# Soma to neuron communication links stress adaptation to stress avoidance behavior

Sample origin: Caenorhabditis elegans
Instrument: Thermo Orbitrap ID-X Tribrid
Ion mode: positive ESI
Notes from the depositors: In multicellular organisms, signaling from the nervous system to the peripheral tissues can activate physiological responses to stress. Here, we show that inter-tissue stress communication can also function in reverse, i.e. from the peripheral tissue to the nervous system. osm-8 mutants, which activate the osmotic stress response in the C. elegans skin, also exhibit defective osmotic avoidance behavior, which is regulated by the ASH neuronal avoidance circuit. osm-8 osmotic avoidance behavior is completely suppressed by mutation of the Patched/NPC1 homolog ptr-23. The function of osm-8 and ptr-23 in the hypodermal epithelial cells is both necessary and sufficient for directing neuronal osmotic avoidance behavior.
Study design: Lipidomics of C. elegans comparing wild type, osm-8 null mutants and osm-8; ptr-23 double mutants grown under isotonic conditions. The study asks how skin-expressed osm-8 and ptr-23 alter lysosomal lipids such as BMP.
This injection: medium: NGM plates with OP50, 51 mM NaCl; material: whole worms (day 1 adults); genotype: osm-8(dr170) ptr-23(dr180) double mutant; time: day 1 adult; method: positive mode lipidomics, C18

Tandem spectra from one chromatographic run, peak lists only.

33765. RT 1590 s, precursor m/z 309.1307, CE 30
309.1294(100) | 109.0640(49) | 149.0216(49) | 228.7986(44)

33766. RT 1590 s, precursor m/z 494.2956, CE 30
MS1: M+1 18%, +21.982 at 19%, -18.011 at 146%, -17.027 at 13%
125.0664(100) | 337.8172(99) | 394.6648(86) | 97.0279(82) | 395.1718(81) | 223.1999(80)

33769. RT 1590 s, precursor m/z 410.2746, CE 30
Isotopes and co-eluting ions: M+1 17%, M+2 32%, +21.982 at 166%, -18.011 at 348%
84.7955(100) | 320.9749(94) | 66.6364(90) | 263.9496(87) | 179.1178(85) | 71.4032(85) |
208.6606(78)

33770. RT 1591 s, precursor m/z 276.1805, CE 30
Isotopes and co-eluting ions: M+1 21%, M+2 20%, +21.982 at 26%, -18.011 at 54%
50.9009(100) | 114.8405(97) | 217.2763(91) | 251.1991(90)

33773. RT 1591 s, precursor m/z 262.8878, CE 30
104.9918(100) | 164.9207(73) | 132.1384(62) | 142.9391(28) | 66.9254(23) | 141.1717(22) |
97.9976(20) | 224.2481(20)

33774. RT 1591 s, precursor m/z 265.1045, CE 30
265.1075(100) | 127.4746(66) | 99.1151(62) | 220.4278(59) | 95.7576(57) | 56.7972(56) |
57.0669(54) | 64.3121(53) | 233.5504(51) | 71.7974(51)

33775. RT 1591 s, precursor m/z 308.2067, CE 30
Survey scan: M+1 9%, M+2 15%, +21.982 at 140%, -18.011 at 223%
109.5489(100) | 96.2320(97) | 164.5179(91) | 230.4158(90)

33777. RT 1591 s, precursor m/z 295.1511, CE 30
295.1513(100) | 115.0475(59) | 135.0876(47)

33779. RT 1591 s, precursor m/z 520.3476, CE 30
88.1118(100) | 303.5688(77) | 312.7963(76) | 78.0977(72) | 60.4568(66) | 68.8045(66)

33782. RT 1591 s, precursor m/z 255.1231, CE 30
54.3667(100) | 166.8821(89) | 95.8401(81) | 53.8618(79)

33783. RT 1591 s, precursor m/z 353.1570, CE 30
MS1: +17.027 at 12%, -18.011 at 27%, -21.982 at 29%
58.7278(100) | 52.9387(100) | 69.7178(98) | 259.6982(94) | 135.7635(92) | 64.5287(92)

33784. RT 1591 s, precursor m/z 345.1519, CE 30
104.9920(100) | 88.1119(60) | 68.1881(47) | 268.2852(45) | 59.4300(43)

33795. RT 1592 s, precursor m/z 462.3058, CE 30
169.0868(100) | 256.1595(76) | 88.1114(71) | 447.0836(59) | 66.0244(59)

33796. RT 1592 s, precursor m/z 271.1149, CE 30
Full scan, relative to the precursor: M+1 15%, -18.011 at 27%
86.2020(100) | 81.2125(98) | 110.8961(98) | 134.3524(97) | 207.6039(94) | 78.0100(92)

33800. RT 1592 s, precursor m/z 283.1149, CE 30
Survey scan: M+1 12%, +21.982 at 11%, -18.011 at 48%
104.9920(100) | 209.0791(89) | 67.9589(59)

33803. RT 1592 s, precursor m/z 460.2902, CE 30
246.1025(100) | 119.0853(97) | 161.0634(93) | 348.3750(80)

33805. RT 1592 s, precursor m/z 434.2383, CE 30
88.1120(100) | 59.0604(79) | 74.0969(60) | 358.1452(58)

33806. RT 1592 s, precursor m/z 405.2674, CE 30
59.0604(100) | 92.2490(43) | 56.0594(42) | 50.6313(40)

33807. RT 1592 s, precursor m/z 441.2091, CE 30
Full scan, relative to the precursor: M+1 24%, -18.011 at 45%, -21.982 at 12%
377.7908(100) | 388.9952(98) | 161.8885(97) | 378.1287(95) | 221.8686(92) | 407.7712(90)

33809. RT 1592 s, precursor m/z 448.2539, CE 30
88.1120(100) | 59.4304(48)

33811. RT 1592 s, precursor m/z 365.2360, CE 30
59.0604(100) | 104.9920(79) | 120.2784(63) | 322.6088(58) | 54.0867(57) | 78.5939(56)

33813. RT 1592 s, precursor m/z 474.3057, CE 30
88.1122(100) | 421.0780(76) | 266.9138(69) | 50.9484(56)

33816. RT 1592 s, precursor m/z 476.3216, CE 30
472.2140(100) | 363.2431(92) | 415.9395(92) | 259.7126(89) | 283.7335(87) | 461.7461(83) |
65.0969(80)

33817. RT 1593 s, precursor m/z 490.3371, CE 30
88.1120(100) | 122.0696(99) | 353.3788(97) | 191.7359(91) | 101.5135(91)

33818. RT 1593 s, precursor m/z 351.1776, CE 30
104.9921(100) | 351.1817(94) | 186.9953(89) | 221.8393(59) | 98.0131(53)

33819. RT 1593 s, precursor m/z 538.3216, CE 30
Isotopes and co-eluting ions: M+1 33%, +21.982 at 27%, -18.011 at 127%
163.3508(100) | 166.8249(100) | 408.7517(88)

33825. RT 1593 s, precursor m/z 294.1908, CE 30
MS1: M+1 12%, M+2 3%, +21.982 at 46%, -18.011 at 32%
57.8759(100) | 87.6858(96) | 56.6129(92) | 235.4194(91) | 207.3240(90) | 50.7977(89)

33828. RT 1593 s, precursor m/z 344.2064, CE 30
88.1121(100) | 104.9924(92) | 102.1027(35) | 147.8299(34) | 192.9005(29)

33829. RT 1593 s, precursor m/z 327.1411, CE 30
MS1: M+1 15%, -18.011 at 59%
98.2723(100) | 146.7382(92) | 69.4030(86) | 178.2719(82)

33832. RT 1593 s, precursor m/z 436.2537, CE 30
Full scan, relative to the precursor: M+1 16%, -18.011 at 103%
149.0233(100) | 110.9322(81) | 61.0485(73) | 414.3323(67) | 400.8446(66) | 205.8662(60) |
346.7100(59)

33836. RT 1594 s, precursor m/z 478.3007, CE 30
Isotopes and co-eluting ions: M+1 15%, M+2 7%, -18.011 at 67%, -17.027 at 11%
200.0864(100) | 472.6550(87) | 412.3981(83) | 90.9408(83)

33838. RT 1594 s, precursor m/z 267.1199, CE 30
267.1205(100) | 155.9127(27) | 59.1615(23) | 145.8711(22)

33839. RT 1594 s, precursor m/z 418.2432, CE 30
74.0964(100) | 217.5064(71) | 358.4630(64)

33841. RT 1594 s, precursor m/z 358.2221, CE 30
88.1120(100) | 57.1797(46) | 50.6801(44) | 59.0605(43) | 123.6790(43) | 71.4976(42) |
50.1644(41) | 70.5171(40)

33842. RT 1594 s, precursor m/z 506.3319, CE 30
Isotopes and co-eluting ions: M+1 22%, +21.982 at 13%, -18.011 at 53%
143.5755(100) | 137.3335(99) | 463.6967(97) | 213.1662(95) | 62.7631(86)

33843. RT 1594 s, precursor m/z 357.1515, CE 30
211.7583(100) | 204.0419(98) | 59.0604(93) | 305.3471(91) | 253.2969(89)

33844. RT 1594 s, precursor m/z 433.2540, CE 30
59.0603(100) | 307.8308(22) | 330.2285(21) | 297.7372(21)

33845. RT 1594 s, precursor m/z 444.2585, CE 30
88.1118(100) | 85.4434(74) | 158.4288(63)

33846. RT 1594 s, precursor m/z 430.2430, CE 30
88.1119(100) | 161.2050(48) | 324.8764(47) | 59.0600(46) | 55.9384(46) | 96.9945(45)

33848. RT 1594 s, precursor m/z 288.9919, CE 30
94.1044(100) | 206.9890(99) | 64.9774(91) | 89.0986(83) | 150.0254(80) | 160.0325(74) |
82.9429(63)
